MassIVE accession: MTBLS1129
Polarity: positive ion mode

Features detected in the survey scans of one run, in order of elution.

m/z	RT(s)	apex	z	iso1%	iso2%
848.271	200	6.6e3	-	-	-
857.470	200	6.5e3	-	-	-
604.291	200	6.2e3	-	-	-
857.572	200	6.1e3	-	-	-
725.020	200	6.0e3	3	83	-
869.611	200	5.5e3	-	-	-
886.957	200	5.2e3	2	110	-
770.886	200	5.1e3	-	-	-
665.023	200	4.7e3	-	-	-
714.172	200	4.7e3	-	-	-
939.960	200	3.0e4	-	-	-
939.734	200	2.5e4	-	-	-
611.975	200	9.1e3	3	119	-
944.063	200	6.6e3	-	-	-
453.726	200	6.5e3	-	-	-
766.708	200	6.2e3	-	-	-
651.444	200	5.5e3	-	-	-
905.913	200	5.4e3	-	-	-
604.770	200	5.1e3	-	-	-
552.549	200	4.5e3	-	-	-
772.783	200	7.4e3	-	-	-
712.153	200	6.4e3	-	-	-
858.614	201	1.4e4	-	-	-
858.208	201	1.3e4	-	-	-
715.344	201	1.1e4	3	111	-
762.374	201	1.0e4	2	61	-
651.362	201	9.4e3	-	-	-
715.847	201	8.4e3	-	-	-
715.177	201	5.0e3	-	-	-
996.512	201	4.7e3	-	-	-
603.617	201	4.6e3	-	-	-
652.326	201	4.3e3	2	78	-
858.408	201	1.9e4	-	-	-
849.864	201	1.1e4	-	-	-
869.920	201	9.2e3	2	104	-
858.818	201	9.0e3	-	-	-
859.011	201	6.5e3	-	-	-
593.271	201	4.7e3	-	-	-
952.630	201	4.3e3	-	-	-
940.184	201	2.0e4	-	-	-
240.150	201	2.0e4	-	-	-
769.609	201	1.8e4	-	-	-
846.471	201	1.5e4	-	-	-
940.299	201	1.5e4	-	-	-
534.792	201	1.2e4	2	33	-
534.538	201	1.0e4	2	78	-
832.795	201	9.1e3	-	-	-
940.073	201	2.9e4	-	-	-
361.001	201	1.0e4	-	-	-
940.410	201	9.5e3	-	-	-
832.598	201	9.5e3	-	-	-
738.143	201	7.7e3	2	57	-
712.381	201	7.4e3	3	92	-
769.794	201	6.7e3	-	-	-
693.997	201	5.2e3	3	102	-
737.889	201	5.0e3	2	133	-
833.199	201	4.7e3	-	-	-
832.996	202	6.2e3	-	-	-
594.548	202	9.5e3	-	-	-
594.296	202	7.6e3	2	115	-
628.600	202	7.4e3	3	78	-
653.889	202	5.1e3	3	82	-
942.395	202	3.0e4	2	79	-
641.248	202	1.6e4	3	81	-
481.441	202	7.2e3	-	-	-
481.188	202	6.7e3	-	-	-
614.832	203	1.7e4	2	62	-
422.875	203	5.4e3	3	84	-
177.953	203	4.7e3	-	-	-
726.917	203	1.9e4	-	-	-
656.154	203	1.2e4	-	-	-
726.662	203	1.1e4	2	144	-
719.621	203	5.1e3	2	66	-
726.910	204	1.6e4	2	48	-
655.955	204	1.3e4	-	-	-
819.688	204	1.1e4	-	-	-
664.362	204	8.2e3	2	68	-
819.439	204	7.2e3	2	132	-
655.756	204	6.7e3	-	-	-
663.746	204	4.9e3	-	-	-
663.545	204	4.6e3	-	-	-
656.353	204	7.7e3	-	-	-
809.907	204	4.8e3	1	42	-
613.090	205	7.1e3	-	-	-
583.089	205	5.2e3	-	-	-
613.340	205	4.7e3	-	-	-
583.289	205	4.6e3	-	-	-
257.975	205	4.3e3	-	-	-
202.014	205	4.5e3	-	-	-
721.379	205	7.7e3	2	66	-
922.501	205	5.0e3	-	-	-
534.733	205	4.8e3	-	-	-
203.063	206	1.5e4	1	13	-
542.718	206	1.0e4	2	53	-
523.748	206	7.5e3	-	-	-
255.942	206	1.2e4	-	-	-
805.386	206	8.7e3	-	-	-
805.588	206	7.9e3	-	-	-
805.182	206	7.3e3	-	-	-
485.203	206	6.2e3	2	51	-
805.783	206	5.6e3	-	-	-
873.939	206	6.4e3	2	111	-
401.152	207	8.2e3	1	26	-
638.014	207	1.5e4	3	108	-
615.700	207	1.5e4	-	-	-
615.902	207	1.4e4	-	-	-
769.624	207	7.4e3	-	-	-
616.302	207	5.1e3	-	-	-
638.688	208	8.3e3	-	-	-
616.097	208	8.0e3	-	-	-
615.496	208	7.2e3	1	31	-
573.277	208	2.6e4	2	54	-
395.172	208	1.9e4	3	57	-
592.253	208	1.7e4	2	60	-
584.268	208	9.7e3	2	58	-
407.820	208	4.6e3	-	-	-
304.247	209	8.9e3	-	-	-
367.108	209	6.3e3	-	-	-
345.128	209	6.0e3	-	-	-
720.792	209	4.6e3	2	76	-
813.758	209	6.7e3	-	-	-
813.436	209	4.8e3	1	54	-
229.139	209	4.3e3	-	-	-
610.573	210	7.5e3	-	-	-
610.582	210	5.3e3	-	-	-
878.344	210	4.5e3	-	-	-
645.841	211	1.7e4	2	110	-
860.787	211	7.5e3	3	141	-
655.577	211	5.7e3	-	-	-
177.951	211	5.1e3	-	-	-
98.984	211	4.9e3	-	-	-
257.975	211	4.7e3	-	-	-
655.831	211	4.2e3	-	-	-
241.980	211	3.2e4	-	-	-
198.939	211	1.8e4	1	15	-
188.918	211	1.4e4	-	-	-
318.877	211	1.4e4	-	-	-
231.907	211	9.0e3	-	-	-
273.955	211	8.6e3	-	-	-
280.101	211	8.5e3	-	-	-
646.094	211	2.5e4	2	42	-
167.012	211	1.6e4	-	-	-
272.933	211	8.2e3	-	-	-
763.433	212	8.2e3	2	92	-
193.130	212	6.5e3	-	-	-
465.888	213	4.7e3	3	62	-
272.936	213	8.1e3	-	-	-
710.984	213	6.1e3	-	-	-
888.728	213	5.9e3	-	-	-
711.378	213	5.0e3	-	-	-
888.476	213	4.9e3	2	80	-
847.713	214	3.2e4	1	61	-
679.174	214	2.3e4	-	-	-
686.363	214	1.9e4	-	-	-
686.161	214	1.9e4	-	-	-
686.562	214	1.4e4	-	-	-
857.446	214	1.3e4	2	60	-
857.700	214	1.3e4	-	-	-
685.961	214	1.1e4	-	-	-
686.760	214	7.0e3	-	-	-
711.182	214	6.5e3	-	-	-
572.140	214	6.4e3	-	-	-
853.706	214	6.4e3	-	-	-
571.971	214	6.4e3	3	63	-
857.200	214	6.1e3	1	67	-
815.185	214	6.1e3	2	70	-
786.917	214	5.7e3	2	79	-
682.964	214	5.6e3	-	-	-
853.456	214	5.3e3	2	87	-
733.637	214	4.7e3	-	-	-
787.168	214	4.5e3	-	-	-
693.750	214	4.4e3	-	-	-
683.360	214	4.3e3	-	-	-
689.877	214	4.3e3	-	-	-
648.765	214	1.4e4	2	56	-
629.792	214	5.9e3	-	-	-
360.143	214	2.9e4	-	-	-
779.403	214	7.5e3	3	105	-
381.123	214	1.6e4	1	21	-
150.036	214	4.5e3	-	-	-
126.989	214	4.4e3	-	-	-
599.071	215	7.7e3	-	-	-
598.826	215	6.3e3	2	75	-
613.346	216	1.8e4	2	63	-
760.908	216	9.7e3	-	-	-
970.421	216	7.9e3	2	93	-
706.872	216	2.8e4	2	68	-
714.855	216	2.2e4	2	73	-
725.841	216	6.6e3	2	85	-
760.410	216	6.0e3	1	44	-
489.557	216	6.0e3	-	-	-
734.329	216	5.6e3	-	-	-
471.579	216	5.1e3	3	86	-
717.864	216	4.8e3	-	-	-
659.939	216	4.5e3	3	103	-
733.068	216	1.1e4	3	126	-
236.168	216	6.0e3	-	-	-
231.907	217	6.2e3	-	-	-
295.047	217	4.7e3	-	-	-
149.058	217	1.3e4	-	-	-
